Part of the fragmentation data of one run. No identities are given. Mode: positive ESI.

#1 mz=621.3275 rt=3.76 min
40.920/107
57.034/107
80.955/107
95.864/107
119.160/107
127.021/107
151.142/107
190.874/107
265.019/107
267.282/214
269.224/107
274.331/107
283.039/107
288.172/107
335.092/214
341.318/1000
429.340/214
441.253/322

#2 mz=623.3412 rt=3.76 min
103.952/333
106.850/333
143.937/333
144.141/333
242.776/333
261.010/333
263.906/333
265.019/333
283.032/333
303.344/333
317.076/667
322.941/333
329.362/333
339.042/333
361.283/667
363.310/667
443.277/1000
475.013/667

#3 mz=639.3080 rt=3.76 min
99.940/42
112.052/170
150.162/42
160.963/42
244.096/127
263.016/42
266.088/42
279.163/42
292.073/42
330.128/42
362.288/85
373.048/42
384.298/42
427.202/85
459.240/85
623.358/85
631.493/85
639.311/1000

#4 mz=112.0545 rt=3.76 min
42.040/46
43.032/46
52.021/63
67.031/299
68.016/185
69.047/239
71.026/35
94.044/88
95.029/1000
112.052/301

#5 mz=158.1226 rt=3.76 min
41.039/68
44.053/68
54.985/68
56.050/68
57.938/68
58.067/236
67.059/102
69.070/68
70.067/346
72.081/102
84.082/200
86.104/102
95.030/102
98.099/317
98.978/170
102.056/601
112.114/102
158.124/1000

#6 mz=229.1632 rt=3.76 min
41.038/39
44.053/39
55.051/39
56.048/39
56.969/39
58.065/79
65.058/39
69.077/39
70.067/1000
74.939/39
86.096/485
86.972/39
99.036/79
116.074/644
138.956/79
146.921/118
158.123/79
183.095/158

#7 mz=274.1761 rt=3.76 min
43.056/196
60.082/294
71.051/491
75.028/98
85.030/1000
86.099/294
86.950/98
89.029/98
98.976/98
113.067/98
116.053/98
131.021/98
136.028/98
142.972/98
144.107/294
150.964/98
162.119/98
274.177/196

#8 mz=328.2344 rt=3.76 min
70.069/244
72.083/146
74.933/97
83.047/97
86.097/146
116.073/97
148.852/97
154.937/146
169.138/97
183.159/97
185.168/146
196.048/97
196.948/97
198.965/301
214.960/1000
226.961/244
248.953/97
286.992/146

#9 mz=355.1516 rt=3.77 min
95.027/34
112.053/1000
210.984/34
214.958/34
314.085/34

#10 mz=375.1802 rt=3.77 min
74.959/333
112.055/1000
150.064/333
152.072/333
164.079/333
198.937/333
200.976/333
202.917/667
219.988/333
221.103/333
225.120/333
226.967/333
233.849/667
244.969/667
256.977/1000
292.946/667
357.157/667
375.176/1000

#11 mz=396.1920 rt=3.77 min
102.056/33
113.061/33
120.083/1000
130.056/33
229.109/33
231.123/50
249.128/83
259.113/33
267.144/33
270.982/33
330.166/33
360.161/33
378.182/50

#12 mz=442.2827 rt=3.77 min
59.048/158
67.943/158
70.073/316
82.990/158
84.095/158
87.884/158
89.054/158
112.029/158
113.844/158
120.084/1000
121.086/158
136.036/158
183.123/158
224.958/158
236.852/158
240.186/316
286.195/474
294.989/316

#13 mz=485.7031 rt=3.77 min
69.954/333
96.087/333
106.077/333
110.131/333
112.058/333
188.229/333
218.237/333
221.282/333
278.949/333
280.218/333
304.760/333
307.048/333
312.942/333
354.958/1000
372.952/667
384.960/1000
426.018/667
444.977/667

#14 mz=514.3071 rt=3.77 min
41.070/200
76.939/200
86.097/200
112.056/400
133.045/200
153.005/200
155.085/400
168.210/200
205.055/200
213.167/200
239.735/200
240.175/200
241.051/200
268.178/1000
339.249/600
367.248/400
502.135/400
514.313/1000

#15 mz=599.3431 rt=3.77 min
83.087/116
155.015/116
261.044/58
265.259/116
317.078/58
335.087/58
339.299/1000
340.304/145
419.277/58
427.318/87
563.326/87
564.310/58
581.309/58

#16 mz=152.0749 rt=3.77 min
40.908/75
43.015/88
59.053/88
69.991/75
70.967/75
71.954/75
77.021/88
79.055/175
85.056/88
92.053/175
106.069/263
107.076/1000
108.056/88
110.047/175
134.069/351
135.033/438
140.958/88
146.190/175

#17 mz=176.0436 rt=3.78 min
45.034/71
46.994/47
57.991/47
58.997/463
60.003/47
61.012/47
70.068/47
72.045/47
84.047/1000
86.008/547
86.990/285
101.011/47
105.003/71
106.073/47
112.025/367
130.034/47

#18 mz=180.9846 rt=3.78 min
54.987/84
71.954/38
98.979/1000

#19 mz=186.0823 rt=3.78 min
54.985/105
71.953/84
84.999/84
98.978/1000
102.971/63
113.004/42

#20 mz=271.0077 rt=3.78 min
56.967/255
94.071/57
98.976/142
100.995/512
105.072/57
106.069/57
124.086/85
128.993/1000
134.065/526
149.077/85
150.060/114
152.076/836
163.092/85
175.095/171
176.100/283
198.989/114
219.082/238
220.092/85

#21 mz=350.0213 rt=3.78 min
44.912/333
56.961/333
58.026/333
61.023/333
63.014/333
85.028/333
90.005/333
98.978/333
100.994/1000
112.050/333
119.984/333
125.016/333
128.991/667
138.056/667
147.083/1000
152.076/1000
192.963/667
277.990/667

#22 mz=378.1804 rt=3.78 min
71.076/500
87.105/500
120.083/1000
124.150/500
130.050/500
133.101/500
135.087/1000
140.894/500
171.147/500
179.865/500
185.972/500
192.040/500
201.888/500
202.051/500
214.969/500
215.144/500
268.167/1000
286.989/1000

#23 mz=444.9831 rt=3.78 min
46.899/156
59.063/156
70.016/156
102.058/156
201.046/156
203.771/156
212.118/156
213.011/156
243.212/156
272.743/156
293.271/156
312.935/1000
315.376/156
315.948/156
324.916/156
327.927/156
354.956/312
384.962/312

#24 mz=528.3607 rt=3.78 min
43.967/250
50.964/250
55.047/250
70.067/250
97.976/250
108.070/250
112.049/250
113.838/250
183.152/500
211.151/750
219.147/750
285.059/500
298.189/500
310.223/500
318.208/500
397.269/500
445.431/500
528.355/1000

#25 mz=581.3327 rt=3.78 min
97.100/146
109.102/146
131.158/146
135.118/73
138.055/73
155.019/651
157.944/73
172.029/73
180.118/73
211.149/146
247.257/146
265.261/219
284.834/146
317.075/146
339.306/1000
419.271/146
427.321/219
563.315/146

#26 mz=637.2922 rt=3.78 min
155.019/250
162.893/250
185.047/250
186.064/250
214.219/250
225.146/250
230.114/250
232.793/250
277.171/250
281.299/250
304.145/500
322.151/1000
410.253/500
427.318/500
435.248/500
457.230/1000
548.330/1000
577.003/500

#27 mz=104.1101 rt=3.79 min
42.010/79
43.019/92
44.051/277
45.036/277
51.050/79
56.087/79
57.084/79
58.066/747
59.074/185
60.082/1000
60.923/79
62.021/79
62.913/92
63.068/79
68.969/79
69.879/79
87.987/92
104.109/185

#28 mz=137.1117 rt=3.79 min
42.033/92
48.074/92
55.030/184
56.004/92
65.017/92
66.018/92
68.035/92
81.050/92
82.043/184
90.094/92
92.052/92
93.038/184
94.065/1000
95.044/92
110.033/184
119.041/184
120.043/459
121.077/92

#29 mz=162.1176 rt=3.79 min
56.052/1000
58.067/400
59.059/200
60.085/200
74.023/400
81.044/200
85.029/400
91.030/200
95.066/200
102.048/200
103.038/200
107.065/400
117.045/400
118.040/200
119.039/200
120.046/200
121.061/200
134.074/800

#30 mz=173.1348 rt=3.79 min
41.041/298
42.035/385
44.050/137
45.036/40
59.063/192
69.070/682
71.063/40
73.067/86
83.000/40
86.098/1000
112.924/40
127.126/332

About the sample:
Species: Homo sapiens
MS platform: ABI Sciex 6600 TripleTOF
Study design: Untargeted metabolomics of MCF-7 breast cancer cells comparing control cells with YEATS4 knockdown cells. The study tests how this histone crotonylation reader affects fatty acid metabolism. Pooled QC samples were also run.
Genotype: wild type
Strain: MCF-7
Material: breast cancer cells
This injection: chromatography: Reversed phase; ACQUITY UPLC BEH Amide (100 x 2.1mm,1.7um)
Title: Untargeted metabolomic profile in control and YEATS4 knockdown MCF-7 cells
